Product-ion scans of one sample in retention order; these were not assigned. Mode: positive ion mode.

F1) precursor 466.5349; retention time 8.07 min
466.5326 100 / 180.1289 19 / 343.3251 14 / 182.1910 13 / 446.3895 12 / 269.1778 11 / 208.1047 11 / 387.1965 11 / 117.0789 10 / 227.1220 10

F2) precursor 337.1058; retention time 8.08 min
337.1045 100 / 266.1315 8 / 335.2989 7 / 237.2108 7 / 285.1868 6 / 239.1932 5 / 335.1603 5 / 158.8344 2 / 255.8369 2

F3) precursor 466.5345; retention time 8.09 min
466.5317 100 / 271.0692 10 / 268.0253 9 / 121.0991 8 / 180.1402 7 / 251.1251 7 / 253.0380 6 / 423.3160 6 / 214.2511 6 / 249.0560 6

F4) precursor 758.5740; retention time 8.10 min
184.0726 100 / 758.5696 86 / 147.1121 25 / 192.1866 22 / 527.2262 17 / 89.0556 16 / 185.0783 15 / 221.1174 15 / 707.3851 15 / 211.0971 14

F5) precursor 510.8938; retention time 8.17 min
117.0902 100 / 175.1322 80 / 115.1124 72 / 173.1551 68 / 233.1747 46 / 97.1000 30 / 116.1141 30 / 101.0961 28 / 407.2975 26 / 81.0291 22

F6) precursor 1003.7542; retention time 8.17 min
173.1528 100 / 115.1109 65 / 231.1964 63 / 289.2377 36 / 539.4176 25 / 174.1585 23 / 347.2840 21 / 249.2047 20 / 306.2162 18 / 117.0917 17

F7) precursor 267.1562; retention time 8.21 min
267.1542 100 / 209.0766 27 / 213.1303 22 / 181.1226 21 / 249.1392 21 / 209.1112 18 / 219.2146 8

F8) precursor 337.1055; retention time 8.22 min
337.1043 100 / 123.0486 7 / 298.2710 6 / 220.1384 5 / 256.2669 5 / 335.1875 5 / 223.0912 4 / 229.8400 4 / 285.1024 4 / 335.1308 4

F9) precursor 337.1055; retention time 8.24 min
337.1058 100 / 256.2670 10 / 225.1066 8 / 133.0868 7 / 335.1820 7 / 184.0774 6 / 298.3160 5 / 317.2108 5 / 267.1264 4 / 148.0776 4

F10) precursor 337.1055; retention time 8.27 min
337.1035 100 / 335.2060 17 / 290.0435 10 / 288.1068 7

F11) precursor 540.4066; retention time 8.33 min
173.1544 100 / 117.0921 62 / 175.1322 54 / 115.1106 46 / 231.1934 35 / 233.1730 31 / 81.0303 24 / 176.1411 22 / 101.0973 21 / 291.2171 20

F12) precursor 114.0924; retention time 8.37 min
114.0945 100 / 114.1584 18 / 113.0271 15

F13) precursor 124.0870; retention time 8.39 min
124.0867 100 / 97.0747 16

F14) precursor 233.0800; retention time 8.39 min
233.0769 100 / 191.9053 21 / 190.1083 16 / 169.9449 15 / 192.9606 7

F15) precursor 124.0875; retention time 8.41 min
124.0871 100 / 93.9566 13

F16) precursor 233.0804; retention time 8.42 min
233.0775 100 / 134.9910 28 / 199.0941 25 / 175.0763 22

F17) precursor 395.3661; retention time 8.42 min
393.3366 100 / 157.1219 95 / 371.9406 87 / 151.1512 84 / 281.1280 81 / 156.0728 78 / 159.1127 78 / 393.1786 78 / 324.2968 76 / 177.1668 73

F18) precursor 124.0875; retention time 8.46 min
124.0887 100 / 123.0920 15 / 124.0358 7 / 123.0751 5

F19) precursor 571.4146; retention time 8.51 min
117.0911 100 / 173.1538 88 / 115.1117 61 / 175.1324 44 / 233.1764 32 / 231.1947 27 / 81.0317 16 / 291.2160 14 / 347.2844 12 / 174.1557 12

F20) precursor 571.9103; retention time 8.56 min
173.1532 100 / 115.1121 77 / 117.0931 71 / 231.1957 68 / 175.1318 63 / 233.1745 43 / 291.2158 40 / 81.0309 37 / 101.0933 35 / 307.2466 35

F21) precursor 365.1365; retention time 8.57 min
365.1371 100 / 363.3356 30 / 351.2339 22 / 162.9037 17 / 265.1354 16 / 305.1657 15 / 350.1934 12

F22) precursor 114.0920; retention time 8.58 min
114.0926 100 / 114.1328 27

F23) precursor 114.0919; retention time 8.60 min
114.0913 100 / 93.5039 18

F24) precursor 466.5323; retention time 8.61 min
466.5338 100 / 101.0548 18 / 271.3094 17 / 283.2803 15 / 134.0653 14 / 209.0830 14 / 212.9943 14 / 162.9114 13 / 355.2539 13 / 410.1984 13

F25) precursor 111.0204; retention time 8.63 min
97.0100 100 / 100.0123 100

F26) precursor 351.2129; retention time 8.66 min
351.2125 100 / 349.1966 28 / 101.0484 26 / 349.1570 24 / 205.1215 22 / 333.2083 22 / 314.1673 22 / 233.0755 21 / 188.9070 18 / 205.0759 12

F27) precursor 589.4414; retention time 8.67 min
117.0904 100 / 115.1108 71 / 173.1530 69 / 233.1817 49 / 118.0957 39 / 175.1345 35 / 291.2199 28 / 116.0894 23 / 193.1234 23 / 523.3868 22

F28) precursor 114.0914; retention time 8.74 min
114.0914 100 / 113.0694 17 / 114.0605 14 / 113.9924 13

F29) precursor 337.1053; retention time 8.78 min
337.1038 100 / 335.2213 7 / 333.3061 6 / 290.1714 5 / 279.1812 4 / 292.0708 4 / 333.7680 3 / 333.9172 3 / 334.3577 2 / 125.0178 2

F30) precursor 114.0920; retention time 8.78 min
114.0911 100 / 113.1134 24

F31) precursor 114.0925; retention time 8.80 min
114.0914 100 / 113.0331 20 / 114.0602 10

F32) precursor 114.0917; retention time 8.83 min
114.0924 100 / 114.0730 32 / 113.0724 19 / 113.0564 7

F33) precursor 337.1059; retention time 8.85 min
337.1032 100 / 151.0982 7 / 319.2472 7 / 117.9556 6 / 244.1284 5 / 335.2959 5 / 335.2084 4 / 125.0429 3 / 245.1781 3 / 280.2351 2

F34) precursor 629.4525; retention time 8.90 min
173.1534 100 / 115.1115 64 / 117.0919 44 / 231.1961 41 / 307.2482 28 / 249.2064 26 / 101.0972 26 / 233.1726 25 / 175.1323 22 / 365.2854 17

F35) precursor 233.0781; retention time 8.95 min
185.8892 100 / 197.1154 100 / 191.8968 87 / 190.8994 78 / 135.0929 70

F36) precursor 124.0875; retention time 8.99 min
124.0879 100 / 123.0784 11 / 124.0377 4 / 123.0442 4 / 124.1186 2

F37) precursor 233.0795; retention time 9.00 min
233.0801 100 / 199.1310 19 / 193.1708 18 / 215.1295 18 / 124.0447 17 / 175.0872 15

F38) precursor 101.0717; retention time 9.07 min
101.0720 100 / 101.1088 13

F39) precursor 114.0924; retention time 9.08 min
114.0925 100 / 114.1303 13 / 113.0691 11

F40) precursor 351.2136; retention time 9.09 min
351.2146 100 / 349.2018 29 / 217.2081 23 / 333.1922 21 / 115.1089 20 / 299.2036 19 / 290.1345 18 / 333.2993 17 / 289.2600 17 / 294.1579 16

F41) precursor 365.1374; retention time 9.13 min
365.1368 100 / 347.3325 12 / 363.2076 11 / 193.1375 11 / 111.0810 10 / 151.0952 10 / 258.1575 9 / 327.1006 9 / 363.1789 9 / 243.1018 9

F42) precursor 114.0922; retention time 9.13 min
114.0926 100 / 113.9475 16 / 114.0729 14 / 113.0733 10

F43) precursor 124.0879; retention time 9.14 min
124.0877 100 / 107.3062 9

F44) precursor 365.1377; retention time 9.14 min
365.1390 100 / 363.3497 8 / 198.8386 7 / 346.2717 7 / 347.2433 7 / 99.0724 6 / 363.2119 6 / 249.1471 5 / 165.0862 4 / 252.0727 4

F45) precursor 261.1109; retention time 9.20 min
261.1076 100 / 171.1097 26 / 201.1564 20 / 168.0754 18 / 174.0739 17 / 191.0920 15

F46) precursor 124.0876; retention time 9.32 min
124.0863 100 / 123.0925 18 / 123.0748 5 / 124.0396 5 / 123.1212 5 / 124.1487 2

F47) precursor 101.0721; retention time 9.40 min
101.0703 100 / 100.1040 26 / 100.0462 21 / 101.0967 17

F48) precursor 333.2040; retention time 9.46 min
149.0575 100 / 333.2016 79 / 307.9027 30 / 163.9144 27 / 205.9388 23 / 181.0774 22 / 317.2113 21 / 150.0643 20 / 291.1267 20 / 331.1297 20

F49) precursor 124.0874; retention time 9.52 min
124.0875 100 / 124.0386 16 / 123.9617 10 / 124.0228 6 / 124.1292 5 / 123.0936 5

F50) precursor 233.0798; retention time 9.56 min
233.0786 100 / 215.0656 15 / 124.0826 10 / 193.0715 6

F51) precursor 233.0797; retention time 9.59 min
233.0817 100 / 158.1176 15 / 123.0267 3

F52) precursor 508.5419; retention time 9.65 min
508.5480 100 / 489.8073 16 / 142.9348 14 / 406.3994 14 / 254.2978 13 / 310.8765 13 / 469.3838 13 / 173.1534 13 / 256.2673 12 / 281.2925 12

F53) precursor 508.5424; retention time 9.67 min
508.5485 100 / 254.2382 16 / 257.2629 9 / 491.4968 9 / 125.9798 9 / 338.3802 8 / 142.9539 8 / 127.1493 8 / 319.2254 8 / 282.2807 7

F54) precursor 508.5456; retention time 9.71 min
508.5450 100 / 256.2632 10 / 284.2946 4 / 142.9388 4 / 160.9447 3 / 257.2762 2 / 257.2639 2 / 466.9760 2 / 192.0159 2 / 337.1066 2

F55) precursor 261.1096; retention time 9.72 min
261.1127 100 / 207.1349 16 / 203.0992 14 / 217.1118 12 / 175.0927 12 / 225.1606 7 / 197.9947 6 / 151.0637 6

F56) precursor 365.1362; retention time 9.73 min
365.1363 100 / 240.9552 9 / 321.8674 8 / 164.9306 7 / 237.1281 5 / 363.2556 5 / 151.1273 5 / 205.0622 5 / 363.2138 5 / 323.0439 4

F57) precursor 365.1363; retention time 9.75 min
365.1363 100 / 281.1956 11 / 243.1023 9 / 319.1577 8 / 258.2540 7 / 363.1903 5 / 329.2080 5 / 363.2214 4 / 361.0726 3

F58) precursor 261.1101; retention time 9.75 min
261.1096 100 / 174.8556 34 / 199.0975 27 / 90.9773 25 / 227.1552 24 / 169.1257 22 / 243.1550 18 / 259.0900 17 / 221.0794 16 / 184.0965 12

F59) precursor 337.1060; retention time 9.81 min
337.1050 100 / 230.1182 6 / 93.8913 4 / 321.2031 4 / 335.1783 4 / 335.2808 3 / 267.1624 2 / 335.2258 2 / 267.1852 2 / 91.0932 1

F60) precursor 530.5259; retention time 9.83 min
530.5266 100 / 511.2835 22 / 357.7840 19 / 142.9398 17 / 243.1705 14 / 427.3293 12 / 520.9857 12 / 117.0983 12 / 268.1627 12 / 261.1166 11

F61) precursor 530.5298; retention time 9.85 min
530.5241 100 / 142.9395 81 / 511.2793 29 / 513.2734 22 / 140.0660 20 / 429.2787 19 / 173.1559 17 / 158.9098 14 / 190.9053 14 / 261.0876 14

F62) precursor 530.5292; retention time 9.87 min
530.5266 100 / 142.9381 15 / 359.1602 15 / 195.1189 14 / 244.0813 14 / 181.1201 13 / 219.0527 12 / 186.8901 11 / 493.2154 11 / 143.0109 11

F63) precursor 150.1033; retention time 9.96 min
150.1035 100 / 132.9674 24 / 134.0720 23 / 110.0697 22 / 133.0800 19 / 91.0494 12

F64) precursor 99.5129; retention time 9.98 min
97.0071 100 / 88.0115 64 / 97.0295 55 / 89.0031 53 / 94.9439 50 / 92.9500 48 / 74.9381 36

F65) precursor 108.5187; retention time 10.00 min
98.0137 100 / 101.0125 70 / 89.0068 63 / 99.0150 54 / 84.9600 53 / 88.0250 49 / 87.0041 47 / 89.9411 42 / 98.9595 39 / 74.9364 30

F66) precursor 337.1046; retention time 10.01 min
337.1039 100 / 275.9239 11 / 335.2192 11 / 283.1455 11 / 302.2083 11 / 215.1266 10 / 233.0333 10 / 315.3443 10 / 310.8339 8 / 266.9116 7

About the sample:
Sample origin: Homo sapiens
Mass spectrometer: maXis
Study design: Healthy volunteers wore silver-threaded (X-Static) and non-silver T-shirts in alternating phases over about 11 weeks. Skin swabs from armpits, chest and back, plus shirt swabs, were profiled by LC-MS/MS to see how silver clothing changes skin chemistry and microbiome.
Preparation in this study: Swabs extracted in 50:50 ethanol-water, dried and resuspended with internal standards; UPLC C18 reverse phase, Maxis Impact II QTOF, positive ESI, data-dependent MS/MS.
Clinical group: healthy
Time: Week 11
Material: skin swab, upper back
Method: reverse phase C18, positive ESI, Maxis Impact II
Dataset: Lululemon clothes study
